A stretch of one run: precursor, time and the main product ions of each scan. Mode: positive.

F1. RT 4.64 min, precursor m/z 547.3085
M/Z	norm. int.
125.0944	263
153.0680	250
157.0827	371
175.0800	243
209.0378	250
217.1575	378
278.9886	230
329.0900	324
341.1946	547
373.2213	317
411.2743	257
435.2278	243
509.3181	257
511.3278	277
530.3019	405
544.3525	284
545.2985	608
545.3462	999

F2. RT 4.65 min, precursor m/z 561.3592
M/Z	norm. int.
227.1263	35
249.1472	35
274.1386	31
310.1058	31
345.7081	32
377.2258	42
438.7743	31
456.1128	36
485.2823	35
503.3301	33
528.3414	34
541.3189	36
541.3957	33
543.2834	39
558.3096	46
559.3206	171
559.4209	36
561.3596	999

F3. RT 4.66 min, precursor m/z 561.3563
M/Z	norm. int.
227.1312	43
229.1464	38
273.2206	36
291.1945	53
307.1489	46
375.2205	54
413.2171	65
445.2517	58
447.2773	72
486.6735	36
503.2995	56
517.2506	36
529.2985	39
541.3119	46
558.3132	41
559.3204	298
559.3711	41
561.3586	999

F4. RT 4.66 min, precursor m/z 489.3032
M/Z	norm. int.
135.0873	59
194.0732	59
195.1147	59
267.1463	65
273.1482	59
299.1301	59
321.0655	61
331.1693	59
338.1679	67
357.4397	59
451.3330	63
452.3155	79
472.3442	79
487.2144	63
487.2705	96
487.3272	104
487.3631	82
489.3081	999

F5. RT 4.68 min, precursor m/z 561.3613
M/Z	norm. int.
93.0695	48
147.0872	38
175.0391	40
205.1201	44
207.1366	60
253.1455	53
319.1952	48
335.2254	61
363.2198	40
371.2095	62
399.1982	38
471.2733	37
475.2926	45
506.3329	50
525.3304	36
541.3789	59
559.3103	94
561.3579	999

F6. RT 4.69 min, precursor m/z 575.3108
M/Z	norm. int.
136.0801	218
171.1008	265
189.1145	223
213.1160	327
227.1291	483
228.0921	237
319.1874	213
383.2133	431
385.1877	355
387.1997	568
539.2775	559
556.2800	223
557.2924	478
572.3890	256
573.2954	294
573.3460	360
573.7786	213
575.3140	999

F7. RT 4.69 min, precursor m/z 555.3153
M/Z	norm. int.
123.0822	82
126.1056	85
145.1024	97
149.1360	92
203.1456	109
241.1384	124
260.1036	97
291.1298	82
369.1926	127
493.2401	89
524.3107	80
546.1666	85
552.3314	112
552.6323	107
553.2521	176
553.2922	119
553.3392	142
555.3170	999

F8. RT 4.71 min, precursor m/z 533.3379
M/Z	norm. int.
125.0983	347
143.1049	495
232.1313	405
269.1558	388
317.1698	347
333.1673	405
355.2118	339
393.2341	314
419.2450	322
476.2795	322
486.5085	429
515.2966	446
515.3196	504
516.3295	363
518.3277	347
531.2471	355
531.2894	999
531.3600	355

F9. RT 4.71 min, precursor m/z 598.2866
M/Z	norm. int.
101.0600	401
211.0965	272
227.1327	272
270.1452	287
290.1678	469
297.2475	265
307.1929	280
331.1563	303
409.2541	318
415.2129	310
423.1974	613
433.2331	272
439.2309	348
547.2861	348
595.3118	878
595.3690	318
596.3443	605
598.2884	999

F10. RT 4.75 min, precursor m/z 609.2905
M/Z	norm. int.
143.1371	105
166.0826	112
215.0983	115
279.1556	125
333.2069	138
353.1934	131
355.2162	112
357.1994	115
365.1866	125
421.1885	151
423.2003	181
431.1335	125
528.0153	125
589.4220	122
606.3322	181
606.4233	112
607.3229	302
609.2900	999

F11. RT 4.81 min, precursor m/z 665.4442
M/Z	norm. int.
165.0922	36
229.0732	36
270.1453	40
279.1509	48
293.1400	54
305.0117	38
331.1136	50
333.2070	47
441.2775	44
447.2691	59
477.2027	44
569.4004	46
629.4385	42
662.3647	50
662.5004	38
663.3395	83
663.3932	44
665.4441	999

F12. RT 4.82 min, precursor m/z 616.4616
M/Z	norm. int.
117.0915	666
175.1358	276
182.9716	263
225.9283	250
243.9418	425
245.9387	488
247.9288	333
269.9354	327
274.9295	342
287.9449	279
311.9521	498
331.9540	495
393.9683	609
413.9708	523
477.9917	241
540.0064	834
558.0180	504
616.4571	999

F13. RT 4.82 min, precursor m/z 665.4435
M/Z	norm. int.
126.0832	30
149.0929	35
178.9038	30
185.1265	30
231.1358	34
292.1906	40
335.2233	38
345.1642	31
346.1837	30
455.2348	41
586.2717	43
627.3732	36
648.4008	42
662.3655	32
663.3317	44
663.3674	63
663.4102	91
665.4512	999

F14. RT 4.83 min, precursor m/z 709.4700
M/Z	norm. int.
138.0642	57
156.0121	48
249.1378	49
317.1221	62
320.2312	48
353.1995	57
381.1854	49
409.2299	51
457.0552	46
514.2657	51
519.3275	68
522.2504	48
645.8209	51
706.4053	67
707.3680	92
707.4244	63
707.4660	65
709.4689	999

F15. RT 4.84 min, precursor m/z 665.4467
M/Z	norm. int.
79.0572	25
99.0447	24
147.0763	24
323.1458	25
337.2019	24
351.2130	51
352.2099	27
363.1667	25
461.2000	23
521.2310	24
531.3073	26
567.2982	28
649.3428	25
662.3535	26
662.4183	39
663.3297	46
663.3899	100
665.4441	999

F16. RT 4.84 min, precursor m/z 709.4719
M/Z	norm. int.
149.0952	70
149.1334	54
182.1214	42
222.1514	37
318.0980	40
347.2029	39
351.9631	37
391.2079	39
463.2434	60
487.3491	52
675.3820	37
675.4164	43
677.4147	39
697.3942	47
706.4359	37
707.3493	78
707.3981	128
709.4736	999

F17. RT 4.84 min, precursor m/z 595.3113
M/Z	norm. int.
115.0791	92
117.0905	425
175.1350	259
193.1276	106
233.1731	82
265.1311	98
271.1320	104
273.0355	92
277.1772	78
292.1695	92
390.7031	82
397.2062	80
409.2153	102
436.2092	78
541.3682	88
592.3412	106
593.3326	285
595.3092	999

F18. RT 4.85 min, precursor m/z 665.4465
M/Z	norm. int.
205.1082	23
215.0725	23
245.1372	49
277.1423	23
316.2827	33
317.1823	28
335.2244	30
348.1607	27
351.2197	23
500.3103	22
508.2333	23
510.7498	23
615.3843	22
650.3425	24
663.3714	47
663.4180	35
663.4958	22
665.4455	999

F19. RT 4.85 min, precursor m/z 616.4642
M/Z	norm. int.
117.0904	290
227.9240	254
232.9232	242
245.9348	310
247.9319	266
270.9214	239
285.9463	263
288.9326	251
289.9467	337
331.9520	334
393.9712	561
413.9785	390
455.9910	278
475.9958	331
477.9927	375
540.0027	999
558.0114	242
616.4683	550

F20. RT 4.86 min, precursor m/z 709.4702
M/Z	norm. int.
153.1292	103
170.0108	70
184.0710	180
217.1896	68
228.1337	83
331.1869	75
336.2158	79
357.1253	81
602.6620	81
662.0973	77
685.3309	68
694.4417	75
706.3528	81
707.3124	105
707.3612	140
707.4029	160
707.4552	72
709.4706	999

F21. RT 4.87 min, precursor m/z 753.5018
M/Z	norm. int.
123.0410	57
139.0193	63
184.0715	71
280.2637	61
312.1880	57
316.2851	68
352.2231	57
375.2194	64
461.1424	61
489.5401	57
609.1230	73
734.4020	70
735.4097	55
739.4059	55
749.4485	57
750.4093	57
751.4720	143
753.5007	999

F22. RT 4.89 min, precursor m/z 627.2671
M/Z	norm. int.
175.1046	111
213.1098	113
227.0511	146
227.1244	177
231.0533	116
245.0713	132
276.1452	113
281.1483	118
351.9601	109
439.1645	172
457.1690	130
458.1661	213
623.0338	132
623.3436	113
624.0336	999
625.0306	139
625.3049	250
627.2697	723

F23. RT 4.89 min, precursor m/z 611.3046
M/Z	norm. int.
101.0578	15
175.1345	16
197.0762	28
209.1105	16
211.0927	34
213.1023	14
314.1282	14
332.0616	14
402.2218	16
423.2008	114
437.2169	26
537.3240	16
571.2254	14
591.3444	15
608.3201	16
609.3106	35
609.3839	21
611.3068	999

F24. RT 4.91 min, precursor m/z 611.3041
M/Z	norm. int.
117.0916	17
123.0830	16
143.1077	17
181.0692	17
237.2063	17
293.1704	17
319.1968	17
325.1927	16
398.1661	19
423.1976	113
437.2130	33
437.2852	16
438.2217	17
573.3183	17
608.3936	18
609.3267	55
609.3655	52
611.3072	999

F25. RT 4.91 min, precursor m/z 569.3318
M/Z	norm. int.
89.0275	59
101.0561	59
183.0987	59
210.1446	58
211.0957	106
245.0716	61
248.9969	61
281.2101	76
309.1288	63
341.1054	61
381.2196	84
409.2210	108
410.2238	72
438.6599	63
535.3033	72
566.3117	76
567.3196	279
569.3264	999

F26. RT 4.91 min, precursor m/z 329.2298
M/Z	norm. int.
91.0542	79
93.0708	111
111.0797	83
121.1022	60
138.0170	62
148.9882	79
171.0313	53
189.0504	58
191.1066	62
211.1273	53
220.0761	62
243.2203	72
259.1989	58
275.1988	102
305.1574	58
309.2184	62
327.1904	72
329.2306	999

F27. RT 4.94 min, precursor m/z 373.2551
M/Z	norm. int.
127.0400	56
194.0792	53
195.1363	55
201.1220	60
229.1692	58
245.9365	53
279.1078	75
297.9927	66
314.1752	51
331.1914	56
342.1589	56
345.2425	53
349.1277	53
350.1526	53
363.6841	53
371.2521	51
371.2826	87
373.2568	999

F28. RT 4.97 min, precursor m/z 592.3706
M/Z	norm. int.
125.0975	690
171.1021	470
189.1124	463
211.1029	389
227.1244	955
245.1358	507
387.2416	999
397.2284	529
409.2261	646
415.2308	867
420.2081	426
539.3187	632
557.3381	676
575.3532	859
576.3452	551
589.3275	690
590.3353	580
592.3794	823

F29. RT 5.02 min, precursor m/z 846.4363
M/Z	norm. int.
119.0852	198
126.0993	108
135.0833	101
227.1266	87
301.0895	94
309.0783	92
350.1911	85
415.2106	589
416.2149	254
431.2470	158
432.2328	212
433.2508	118
437.1448	113
437.1931	999
438.2013	210
439.2093	115
495.2858	85
510.1872	90

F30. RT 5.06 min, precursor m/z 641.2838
M/Z	norm. int.
165.0805	134
189.1009	162
227.0614	224
227.1239	282
256.0183	138
263.0800	169
335.2147	176
435.2426	227
437.1939	203
453.1744	493
469.2459	155
535.8567	172
625.3640	145
638.3567	148
638.4098	138
639.3198	307
639.3678	190
641.2822	999

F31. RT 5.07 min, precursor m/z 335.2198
M/Z	norm. int.
102.0958	57
149.1374	48
164.1325	64
177.1714	57
196.1005	59
224.1577	48
232.1684	44
239.0714	44
245.2178	48
247.9891	57
248.1016	44
260.0876	55
282.1631	48
284.9369	83
289.1507	53
333.1494	94
333.2218	125
335.2180	999

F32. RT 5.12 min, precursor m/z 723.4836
M/Z	norm. int.
127.0730	29
128.0593	24
184.0721	39
197.1202	29
245.0677	34
252.1714	26
337.1801	24
341.2103	25
376.1787	27
393.2700	29
400.2550	29
409.2213	55
479.2610	27
661.4083	29
720.4540	24
721.3839	38
721.4354	55
723.4842	999

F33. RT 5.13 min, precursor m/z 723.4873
M/Z	norm. int.
184.0795	64
227.1589	27
241.1391	27
296.1962	28
333.1959	41
335.2157	32
397.2213	41
417.2640	34
437.2157	33
533.3686	29
538.3328	32
573.2678	32
636.3074	30
687.4094	33
720.4316	81
721.3909	99
721.4485	62
723.4873	999

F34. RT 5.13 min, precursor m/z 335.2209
M/Z	norm. int.
81.0668	64
111.0435	43
133.0979	58
155.1061	64
156.0557	99
182.1058	99
191.1036	39
226.1145	64
241.1242	51
245.0821	49
245.1085	39
265.0894	56
271.1928	39
296.1952	45
298.2791	51
319.2666	54
333.1903	119
335.2173	999

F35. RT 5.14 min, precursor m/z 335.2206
M/Z	norm. int.
149.0358	69
159.1175	45
163.0452	69
203.1240	57
212.0907	67
217.0972	65
233.9982	61
249.1487	69
256.8679	51
261.1517	71
276.1324	63
276.9863	59
277.0981	49
303.0638	53
317.1598	51
320.0432	47
333.2046	256
335.2178	999

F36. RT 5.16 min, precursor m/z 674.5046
M/Z	norm. int.
117.0923	307
131.0678	316
167.1018	172
225.0778	158
229.1445	163
269.1469	246
291.2155	158
324.1720	214
335.2193	190
353.2752	172
361.1593	218
429.2465	242
653.3317	195
657.4720	190
671.3466	251
671.3950	186
672.4296	218
674.4978	999

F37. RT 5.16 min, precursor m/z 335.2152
M/Z	norm. int.
107.0888	41
125.0935	35
136.0558	55
187.1083	35
217.2087	48
218.0730	38
231.9729	36
238.1713	42
239.0613	38
241.1498	35
257.2435	36
285.1407	38
297.1924	45
299.1121	54
301.2207	34
303.1608	35
333.2006	149
335.2191	999

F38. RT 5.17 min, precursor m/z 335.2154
M/Z	norm. int.
83.0827	44
147.1068	44
149.1295	35
151.1128	83
173.0962	35
180.0937	41
227.0643	58
233.0688	37
258.9963	44
269.1807	50
288.0222	60
288.9464	57
311.1589	42
314.1458	50
315.2143	48
333.1976	120
333.2475	51
335.2175	999

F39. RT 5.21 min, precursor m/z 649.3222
M/Z	norm. int.
79.0578	78
123.0786	92
143.1045	124
209.0991	80
249.1102	103
333.1991	99
337.2308	80
339.2536	115
377.2350	92
428.2931	80
461.2214	152
477.2897	99
493.2024	85
589.3840	129
629.3705	85
646.4338	96
647.3494	246
649.3229	999

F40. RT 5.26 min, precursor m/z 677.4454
M/Z	norm. int.
139.0750	55
184.0749	132
187.1311	42
195.1076	59
245.1509	46
278.0604	42
344.6607	46
359.2266	47
367.1403	42
383.1765	55
447.2506	50
469.2919	51
487.2647	47
660.3760	48
661.3953	46
674.3961	97
675.3953	50
677.4435	999

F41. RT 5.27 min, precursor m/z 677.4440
M/Z	norm. int.
123.0861	34
151.0716	33
167.0724	36
184.0720	78
189.1245	37
227.1268	109
273.1674	55
277.1554	35
348.1648	32
348.2848	40
365.1931	35
437.2001	40
561.2982	33
659.4264	38
674.3765	48
675.3823	92
675.4999	34
677.4432	999

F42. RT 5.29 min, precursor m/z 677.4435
M/Z	norm. int.
119.0883	36
129.0928	39
138.1031	32
168.1090	32
184.0847	32
207.1341	45
317.1806	34
329.1884	41
367.9235	35
434.1965	40
469.3313	41
533.2702	35
537.2756	34
640.4302	39
674.4333	66
675.3552	73
675.4517	37
677.4509	999

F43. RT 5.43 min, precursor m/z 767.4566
M/Z	norm. int.
204.0859	81
207.1139	86
223.1375	79
227.1240	76
248.1198	83
273.1649	109
399.2336	93
444.2281	109
475.3181	76
561.6621	83
576.8282	81
579.3455	79
763.4131	188
763.4707	76
764.4313	83
764.4601	125
765.4590	301
767.4609	999

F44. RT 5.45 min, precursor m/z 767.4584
M/Z	norm. int.
126.0218	71
161.0987	69
173.0992	79
179.1153	79
227.1376	65
283.0266	67
304.1133	67
341.2559	67
437.2000	85
511.3329	83
579.3527	175
593.3945	65
609.3262	108
764.4294	123
764.5594	65
765.4030	177
765.4476	231
767.4576	999

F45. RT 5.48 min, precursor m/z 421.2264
M/Z	norm. int.
110.9728	54
117.0751	62
141.0912	52
176.1033	50
189.1172	62
209.0995	58
228.0997	56
233.1516	50
341.2662	999
342.2674	104
367.2687	64
376.1487	67
379.3200	67
384.0250	58
384.1841	62
419.2482	144
419.2733	219
421.2211	181

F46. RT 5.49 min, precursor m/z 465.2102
M/Z	norm. int.
137.1334	76
158.1208	73
173.1330	78
189.1140	66
304.1574	58
365.0588	58
385.2902	999
386.2078	68
386.2923	218
387.2924	68
416.1490	74
419.1770	121
435.1596	74
437.1915	64
446.3345	56
449.2910	81
458.1618	92
462.2832	104

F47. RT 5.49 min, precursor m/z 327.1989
M/Z	norm. int.
85.1022	283
91.0544	327
118.0777	130
119.0866	139
137.0956	245
159.0095	159
171.0079	159
175.0428	135
185.0231	125
186.0357	139
205.1278	115
224.0782	115
244.1731	115
260.0949	115
276.2015	120
307.0966	125
311.1815	120
327.2037	999

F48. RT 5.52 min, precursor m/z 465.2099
M/Z	norm. int.
125.0972	60
153.0889	64
165.0735	57
178.9306	51
333.2238	57
340.3530	47
385.2916	999
386.3001	159
387.3106	88
401.1674	95
415.1253	51
419.1674	136
424.1708	79
437.1917	52
440.1643	95
442.2007	82
458.1604	92
465.2048	47

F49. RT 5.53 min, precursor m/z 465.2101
M/Z	norm. int.
109.1024	63
181.1212	81
237.0732	62
265.1140	51
380.2027	47
385.2934	999
386.2952	171
387.2997	79
397.1145	46
419.1793	291
429.2933	48
435.1469	61
437.1902	80
439.1784	58
440.6544	47
442.1984	102
460.1822	59
462.3587	46

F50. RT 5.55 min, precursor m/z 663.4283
M/Z	norm. int.
95.0854	59
100.0813	47
140.0737	49
184.0765	50
211.2003	79
219.1357	52
227.1270	59
235.0947	46
261.1891	58
286.2840	49
339.1570	85
339.1965	59
371.1746	87
467.3280	53
661.3287	47
661.4062	52
661.4705	56
663.4329	999

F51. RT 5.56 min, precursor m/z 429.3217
M/Z	norm. int.
95.0914	127
99.0800	77
115.0531	107
137.0921	97
173.1134	130
175.1544	97
189.1248	80
204.1465	110
239.1794	107
308.1852	107
311.1964	87
344.1793	104
381.2406	80
387.1361	127
404.1536	114
409.2956	94
413.2571	114
429.3203	999

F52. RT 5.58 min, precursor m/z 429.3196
M/Z	norm. int.
81.0699	125
93.0685	119
99.0777	94
135.0300	94
135.1238	97
166.1317	91
175.1357	184
182.0840	115
229.0784	97
240.1854	122
241.1338	91
341.2162	87
393.3529	97
397.3207	97
411.3581	219
427.3034	115
427.3642	150
429.3190	999

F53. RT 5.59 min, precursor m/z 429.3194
M/Z	norm. int.
79.0571	88
81.0686	76
85.1011	69
113.0600	88
117.0930	148
137.1341	150
153.0927	69
166.1252	83
177.0933	72
217.1631	76
229.1585	64
234.2212	74
255.1624	62
273.2634	64
337.2722	81
404.2067	76
411.3648	88
429.3187	999

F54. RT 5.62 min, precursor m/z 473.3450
M/Z	norm. int.
117.0905	108
121.1044	79
137.1056	130
149.1354	120
153.0862	96
175.1336	106
181.0764	72
199.1534	87
233.1752	96
359.2098	84
365.1603	75
426.2085	82
439.3499	94
455.3568	96
461.6928	75
470.3267	128
471.3357	166
473.3444	999

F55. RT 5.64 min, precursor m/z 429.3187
M/Z	norm. int.
108.0823	87
137.1053	75
166.1317	82
171.0815	75
173.1310	80
185.0952	82
201.1702	75
213.1275	101
270.2135	94
352.2011	80
383.1752	80
396.2641	103
409.3177	89
411.3209	75
411.3710	80
427.2072	89
427.2929	75
429.3201	999

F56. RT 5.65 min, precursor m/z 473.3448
M/Z	norm. int.
93.0673	144
99.0780	87
147.1118	103
173.1016	90
181.1391	77
183.1054	87
199.1496	69
224.1050	85
224.1438	85
273.1683	100
299.1575	108
357.2940	72
412.2608	85
420.3297	103
427.3333	72
453.3317	157
471.3379	123
473.3446	999

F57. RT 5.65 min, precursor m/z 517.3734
M/Z	norm. int.
93.0715	709
111.0819	407
117.0936	381
125.0949	578
135.0916	394
184.0715	999
191.1080	407
203.1817	394
245.1374	368
249.1478	381
292.1960	381
307.2208	407
331.1886	407
452.2676	447
455.2262	420
483.2879	657
515.3361	618
515.3768	907

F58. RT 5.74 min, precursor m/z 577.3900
M/Z	norm. int.
123.0435	20
133.0869	19
149.0079	21
171.1053	24
189.1694	26
219.1840	16
239.1487	24
257.2452	19
383.2009	16
411.2362	16
455.3076	15
495.3849	50
496.3872	20
557.4049	19
574.3528	22
575.2830	232
575.3698	20
577.3927	999

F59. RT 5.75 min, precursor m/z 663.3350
M/Z	norm. int.
89.0609	42
133.0876	49
151.0325	54
184.0711	62
209.1177	49
329.2082	68
345.2141	40
561.4042	56
562.3903	48
583.4406	49
643.4266	47
643.4744	45
660.3725	40
660.4943	158
661.3645	62
661.4081	111
661.4861	94
663.3360	999

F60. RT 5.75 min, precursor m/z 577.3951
M/Z	norm. int.
89.0598	49
125.0933	24
133.0841	24
155.1315	20
213.1254	20
248.1539	21
265.1475	22
274.0834	22
293.2064	27
301.2781	27
455.3342	25
495.3184	21
495.3829	81
574.3807	24
574.4478	25
575.2863	193
575.3743	45
577.3929	999
